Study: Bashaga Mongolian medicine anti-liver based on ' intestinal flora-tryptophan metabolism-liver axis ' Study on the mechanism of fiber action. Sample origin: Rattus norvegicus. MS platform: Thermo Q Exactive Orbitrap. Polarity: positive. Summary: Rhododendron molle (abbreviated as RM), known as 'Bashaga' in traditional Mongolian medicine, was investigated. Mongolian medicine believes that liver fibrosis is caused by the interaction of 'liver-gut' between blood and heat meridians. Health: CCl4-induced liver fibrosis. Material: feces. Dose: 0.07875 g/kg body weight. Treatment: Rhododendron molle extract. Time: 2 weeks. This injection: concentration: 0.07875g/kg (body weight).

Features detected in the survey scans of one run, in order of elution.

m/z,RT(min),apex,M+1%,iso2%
210.964,2.51,3.0e5,-,-
214.998,2.51,2.9e5,-,-
196.987,2.51,2.6e5,-,-
182.081,2.51,2.3e5,-,-
232.118,2.51,2.2e5,-,-
345.002,2.51,1.7e5,-,-
228.084,2.51,1.6e5,-,-
224.114,2.51,1.6e5,-,-
144.138,2.51,1.5e5,-,-
261.144,2.51,1.4e5,-,-
199.181,2.51,1.4e5,-,-
230.970,2.55,1.3e6,-,-
225.991,2.55,1.3e6,-,-
207.980,2.55,6.2e5,-,-
312.884,2.55,3.8e5,-,-
187.003,2.55,3.2e5,-,-
229.962,2.55,3.1e5,-,-
263.160,2.55,3.0e5,-,-
253.986,2.55,2.9e5,-,-
241.129,2.55,2.3e5,-,-
307.150,2.55,2.0e5,-,-
143.959,2.58,1.9e6,-,-
154.061,2.58,8.6e5,-,-
107.951,2.58,7.1e5,-,-
241.884,2.58,7.0e5,-,-
116.972,2.58,6.1e5,-,-
100.932,2.58,5.1e5,-,-
186.981,2.58,4.8e5,-,-
330.894,2.58,3.2e5,-,-
143.963,2.58,3.0e5,-,-
142.991,2.58,2.7e5,-,-
142.956,2.58,2.6e5,-,-
303.884,2.58,2.1e5,-,-
141.983,2.58,1.8e5,-,-
139.039,2.58,1.7e5,-,-
113.968,2.58,1.6e5,-,-
153.091,2.58,1.5e5,-,-
283.140,2.61,3.9e5,-,-
135.028,2.61,1.6e5,-,-
235.870,2.61,1.5e5,-,-
249.144,2.61,1.5e5,-,-
130.967,2.65,2.1e6,-,-
137.071,2.65,1.5e6,-,-
287.889,2.65,9.8e5,-,-
104.053,2.65,9.2e5,-,-
126.972,2.65,8.6e5,-,-
168.113,2.65,7.4e5,-,-
171.969,2.65,6.9e5,-,-
277.139,2.65,6.6e5,-,-
244.986,2.65,5.0e5,-,-
133.927,2.65,4.5e5,-,-
141.953,2.65,3.8e5,-,-
177.087,2.65,3.3e5,-,-
199.975,2.65,3.0e5,-,-
141.954,2.65,2.5e5,-,-
185.949,2.65,1.7e5,-,-
242.892,2.65,1.7e5,-,-
141.966,2.65,1.7e5,-,-
156.966,2.65,1.6e5,-,-
203.959,2.65,1.4e5,-,-
202.951,2.65,1.4e5,-,-
274.103,2.69,9.7e5,-,-
158.003,2.69,9.6e5,-,-
145.955,2.69,8.2e5,-,-
121.040,2.69,7.5e5,-,-
140.996,2.69,5.5e5,-,-
118.123,2.69,5.2e5,-,-
176.972,2.69,4.8e5,-,-
186.956,2.69,4.4e5,-,-
187.964,2.69,2.4e5,-,-
151.018,2.69,2.3e5,-,-
163.940,2.69,2.0e5,-,-
260.124,2.76,2.4e6,-,-
168.066,2.76,1.8e6,-,-
169.036,2.76,1.7e6,-,-
176.128,2.76,1.6e6,-,-
171.149,2.76,1.6e6,-,-
112.051,2.76,1.5e6,-,-
146.118,2.76,1.4e6,-,-
126.092,2.76,1.3e6,-,-
216.171,2.76,1.2e6,-,-
243.134,2.76,1.1e6,-,-
154.025,2.76,1.1e6,-,-
204.087,2.76,1.1e6,-,-
232.154,2.76,1.1e6,-,-
152.071,2.76,9.7e5,-,-
163.062,2.76,9.6e5,-,-
303.119,2.76,8.3e5,-,-
275.160,2.76,7.8e5,-,-
223.108,2.76,7.7e5,-,-
393.286,2.76,7.4e5,-,-
174.113,2.76,7.1e5,-,-
384.213,2.76,7.0e5,-,-
220.100,2.76,6.9e5,-,-
190.108,2.76,6.6e5,-,-
114.055,2.76,6.1e5,-,-
280.175,2.76,6.0e5,-,-
276.156,2.76,5.6e5,-,-
175.119,2.76,5.4e5,-,-
291.138,2.76,5.3e5,-,-
226.071,2.76,5.1e5,-,-
123.056,2.76,5.1e5,-,-
320.145,2.76,5.0e5,-,-
228.098,2.76,4.9e5,-,-
128.107,2.76,4.8e5,-,-
252.171,2.76,4.6e5,-,-
172.097,2.76,4.6e5,-,-
206.139,2.76,4.5e5,-,-
224.140,2.76,4.4e5,-,-
333.166,2.76,4.3e5,-,-
185.129,2.76,3.8e5,-,-
383.229,2.76,3.7e5,-,-
190.119,2.76,3.2e5,-,-
282.120,2.76,2.9e5,-,-
156.066,2.79,2.3e6,-,-
255.134,2.79,2.1e6,-,-
299.160,2.79,1.8e6,-,-
170.081,2.79,1.8e6,-,-
130.050,2.79,1.6e6,-,-
227.139,2.79,1.6e6,-,-
188.092,2.79,1.5e6,-,-
247.129,2.79,1.4e6,-,-
245.161,2.79,1.4e6,-,-
268.104,2.79,1.3e6,-,-
245.150,2.79,1.2e6,-,-
200.103,2.79,1.2e6,-,-
218.085,2.79,1.1e6,-,-
291.155,2.79,1.1e6,-,-
362.192,2.79,1.1e6,-,-
231.134,2.79,1.0e6,-,-
304.150,2.79,1.0e6,-,-
283.129,2.79,9.6e5,-,-
297.145,2.79,9.4e5,-,-
257.150,2.79,9.4e5,-,-
230.139,2.79,9.4e5,-,-
246.145,2.79,9.3e5,-,-
272.124,2.79,9.2e5,-,-
202.144,2.79,8.7e5,-,-
150.078,2.79,8.6e5,-,-
187.108,2.79,8.4e5,-,-
144.102,2.79,8.4e5,-,-
217.118,2.79,8.3e5,-,-
273.145,2.79,8.3e5,-,-
298.176,2.79,8.2e5,-,-
244.129,2.79,8.1e5,-,-
289.140,2.79,7.9e5,-,-
211.108,2.79,7.7e5,-,-
143.118,2.79,7.7e5,-,-
199.108,2.79,7.5e5,-,-
270.097,2.79,7.5e5,-,-
226.119,2.79,7.0e5,-,-
174.076,2.79,7.0e5,-,-
278.125,2.79,7.0e5,-,-
215.103,2.79,6.8e5,-,-
245.186,2.79,6.8e5,-,-
188.128,2.79,6.8e5,-,-
156.077,2.79,6.5e5,-,-
202.119,2.79,6.3e5,-,-
248.149,2.79,6.2e5,-,-
315.155,2.79,6.1e5,-,-
234.134,2.79,6.0e5,-,-
186.124,2.79,5.9e5,-,-
186.113,2.79,5.7e5,-,-
120.066,2.79,5.7e5,-,-
266.089,2.79,5.7e5,-,-
181.097,2.79,5.5e5,-,-
302.135,2.79,5.4e5,-,-
227.103,2.79,5.4e5,-,-
200.128,2.79,5.3e5,-,-
224.092,2.79,5.3e5,-,-
245.113,2.79,5.2e5,-,-
138.043,2.79,5.1e5,-,-
301.151,2.79,5.1e5,-,-
329.171,2.79,5.0e5,-,-
272.161,2.79,5.0e5,-,-
236.113,2.79,4.9e5,-,-
147.113,2.79,4.8e5,-,-
303.155,2.79,4.7e5,-,-
197.092,2.79,4.7e5,-,-
296.161,2.79,4.6e5,-,-
319.150,2.79,4.6e5,-,-
150.055,2.79,4.6e5,-,-
234.098,2.79,4.5e5,-,-
305.134,2.79,4.5e5,-,-
317.171,2.79,4.5e5,-,-
497.198,2.79,4.4e5,-,-
278.114,2.79,4.2e5,-,-
316.150,2.79,4.2e5,-,-
282.134,2.79,4.2e5,-,-
269.161,2.79,4.2e5,-,-
232.118,2.79,4.1e5,-,-
255.098,2.79,4.1e5,-,-
111.044,2.79,3.9e5,-,-
201.087,2.79,3.8e5,-,-
286.129,2.79,3.8e5,-,-
328.150,2.79,3.4e5,-,-
312.155,2.79,3.3e5,-,-
114.067,2.79,3.0e5,-,-
371.181,2.79,2.9e5,-,-
236.103,2.79,2.9e5,-,-
